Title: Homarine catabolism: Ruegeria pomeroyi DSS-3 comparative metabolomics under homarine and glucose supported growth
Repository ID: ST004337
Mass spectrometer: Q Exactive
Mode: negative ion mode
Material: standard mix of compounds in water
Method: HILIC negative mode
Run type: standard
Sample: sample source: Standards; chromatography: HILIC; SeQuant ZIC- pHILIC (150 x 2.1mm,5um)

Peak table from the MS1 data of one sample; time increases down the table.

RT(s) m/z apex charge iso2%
505 256.0859 3.8e4 - -
507 194.9392 9.2e4 - -
507 228.9315 5.1e4 - -
507 146.9650 5.0e4 - -
508 191.0568 4.4e4 - -
509 118.0399 2.2e5 - -
509 122.0348 1.6e5 - -
509 74.9925 1.2e5 - -
509 160.0507 6.4e4 - -
509 216.0885 5.9e4 - -
509 213.0893 5.6e4 - -
509 191.0932 5.6e4 - -
509 164.0457 5.3e4 - -
509 184.0620 5.2e4 - -
509 174.0776 4.8e4 - -
509 201.0772 4.6e4 - -
509 94.0286 4.4e4 - -
509 310.9019 4.3e4 - -
509 171.1018 3.6e4 - -
510 61.0165 1.0e5 - -
510 311.0750 5.3e4 - -
510 108.0385 4.3e4 - -
510 151.0615 3.9e4 - -
510 174.9612 3.5e4 - -
510 69.0082 7.6e4 - -
510 202.0728 6.1e4 - -
510 110.0429 4.8e4 - -
510 84.0191 4.6e4 - -
510 94.0034 3.9e4 - -
510 132.0193 3.6e4 - -
511 112.0141 4.8e4 - -
511 61.0263 3.7e4 - -
513 255.0849 6.3e4 - -
513 234.9322 3.7e4 - -
514 116.5484 5.3e4 - -
514 61.0042 4.3e4 - -
514 168.0634 3.6e4 - -
515 147.0846 9.5e4 - -
515 187.0971 5.2e4 - -
515 98.0348 3.6e4 - -
516 155.9460 4.7e4 - -
517 102.0548 3.1e5 - -
517 313.9309 4.3e4 - -
517 272.8831 3.7e4 - -
518 61.0262 5.4e4 - -
519 122.9665 5.6e4 - -
519 166.9565 4.5e4 - -
521 61.0169 1.1e5 - -
521 320.0473 1.0e5 - -
521 160.0507 7.7e4 - -
521 158.0463 4.8e4 - -
521 119.0603 4.5e4 - -
521 205.0725 3.5e4 - -
522 144.9745 3.8e4 - -
523 146.0714 2.4e5 - -
523 179.0568 7.2e4 - -
523 105.9348 7.0e4 - -
523 72.9919 6.8e4 - -
523 93.0446 6.1e4 - -
523 138.0299 5.4e4 - -
523 191.0933 5.4e4 - -
523 112.0392 4.6e4 - -
523 226.8444 4.5e4 - -
523 140.0707 4.2e4 - -
523 151.0617 4.2e4 - -
523 178.0615 3.8e4 - -
525 98.0348 5.5e4 - -
526 213.0888 5.2e4 - -
526 108.0385 5.0e4 - -
527 65.0132 2.8e5 - -
527 110.0348 1.6e5 - -
527 160.0620 6.2e4 - -
527 162.0777 5.2e4 - -
527 183.0669 3.8e4 - -
528 108.0191 9.6e4 - -
528 104.0242 4.4e4 - -
530 119.0338 1.2e5 - -
530 132.8668 7.6e4 - -
530 134.8642 4.7e4 - -
531 213.0735 1.3e5 - -
531 246.0570 4.0e4 - -
531 92.9268 3.8e4 - -
532 174.0774 4.2e4 - -
533 134.8936 1.3e5 - -
533 202.0726 7.9e4 - -
533 210.0781 5.8e4 - -
533 98.9656 4.8e4 - -
533 76.9868 4.5e4 - -
533 94.0035 4.2e4 - -
533 147.0291 3.9e4 - -
533 129.0295 3.8e4 - -
533 84.9895 3.5e4 - -
534 210.9312 1.4e5 - -
534 96.9685 1.1e5 - -
534 111.0053 4.6e4 - -
534 196.0554 4.5e4 - -
535 194.0583 9.0e4 - -
535 204.0875 6.4e4 - -
535 154.0613 3.7e4 - -
536 208.9341 2.6e5 - -
536 209.9337 3.6e4 - -
537 114.5469 1.4e5 - -
537 286.9119 7.4e4 - -
537 158.0814 5.1e4 - -
538 61.0169 8.3e4 - -
538 117.0546 8.2e4 - -
538 140.0455 5.3e4 - -
538 136.8907 4.1e4 - -
538 61.0264 3.8e4 - -
538 100.9448 8.5e4 - -
538 85.0395 3.9e4 - -
540 186.1128 3.1e5 1 -
541 142.0863 2.4e5 - -
542 252.0852 8.8e4 - -
543 133.0398 3.5e4 - -
544 125.8989 4.3e4 - -
546 122.9664 3.8e4 - -
547 156.9429 3.8e4 - -
547 162.9592 3.6e4 - -
548 164.0821 5.3e4 - -
548 126.0297 4.6e4 - -
548 310.9021 4.3e4 - -
549 112.9981 1.2e5 - -
549 119.0603 5.4e4 - -
549 242.0408 7.4e4 - -
549 117.9276 3.7e4 - -
550 235.9532 6.8e4 - -
550 155.9460 5.0e4 - -
550 128.0091 4.1e4 - -
551 354.0317 1.1e5 - -
551 61.0166 8.9e4 - -
551 383.1224 6.2e4 - -
551 391.1545 5.8e4 - -
551 231.0872 4.7e4 - -
551 180.9574 3.5e4 - -
553 120.0556 4.2e5 - -
553 66.0085 4.1e5 - -
553 148.0507 3.9e5 - -
553 105.0446 3.8e5 - -
553 163.0616 3.7e5 - -
553 65.9973 3.6e5 - -
553 134.0349 3.5e5 - -
553 159.0668 3.1e5 - -
553 123.0553 2.9e5 - -
553 124.0505 2.9e5 - -
553 133.0509 2.9e5 - -
553 130.0400 2.8e5 - -
553 110.0348 2.8e5 - -
553 107.0432 2.7e5 - -
553 111.0552 2.5e5 - -
553 95.0239 2.5e5 - -
553 186.0778 2.5e5 - -
553 138.0662 2.5e5 - -
553 107.0239 2.3e5 - -
553 202.0479 1.8e5 - -
553 97.0395 1.8e5 - -
553 137.0346 1.8e5 - -
553 108.0192 1.8e5 - -
553 177.0774 1.7e5 - -
553 162.0665 1.7e5 - -
553 134.0714 1.5e5 - -
553 144.0557 1.5e5 - -
553 173.0823 1.4e5 - -
553 121.0396 1.4e5 - -
553 67.0289 1.2e5 - -
553 161.0456 1.2e5 - -
553 210.0590 1.2e5 - -
553 152.0456 1.1e5 - -
553 69.0082 1.1e5 - -
553 185.0822 1.0e5 - -
553 135.0666 1.0e5 - -
553 165.0772 1.0e5 - -
553 184.0621 9.4e4 - -
553 116.0243 8.7e4 - -
553 104.0242 8.1e4 - -
553 164.0457 7.8e4 - -
553 161.0824 7.4e4 - -
553 216.0885 7.2e4 - -
553 200.0936 7.1e4 - -
553 249.0978 7.0e4 - -
553 84.0191 6.1e4 - -
553 336.3276 4.7e4 - -
553 220.0461 4.6e4 - -
553 146.9650 4.4e4 - -
553 100.0029 4.3e4 - -
553 99.0552 3.6e4 - -
553 206.1625 3.6e4 - -
554 131.0353 3.3e5 - -
554 122.0349 2.9e5 - -
554 147.0667 1.9e5 - -
554 175.0618 1.6e5 - -
554 198.0779 1.4e5 - -
554 149.0458 1.3e5 - -
554 93.0082 1.1e5 - -
554 190.0729 9.9e4 - -
554 108.0555 9.5e4 - -
554 283.6374 4.6e4 - -
555 174.0774 6.2e4 - -
555 158.0462 5.3e4 - -
555 217.0720 4.0e4 - -
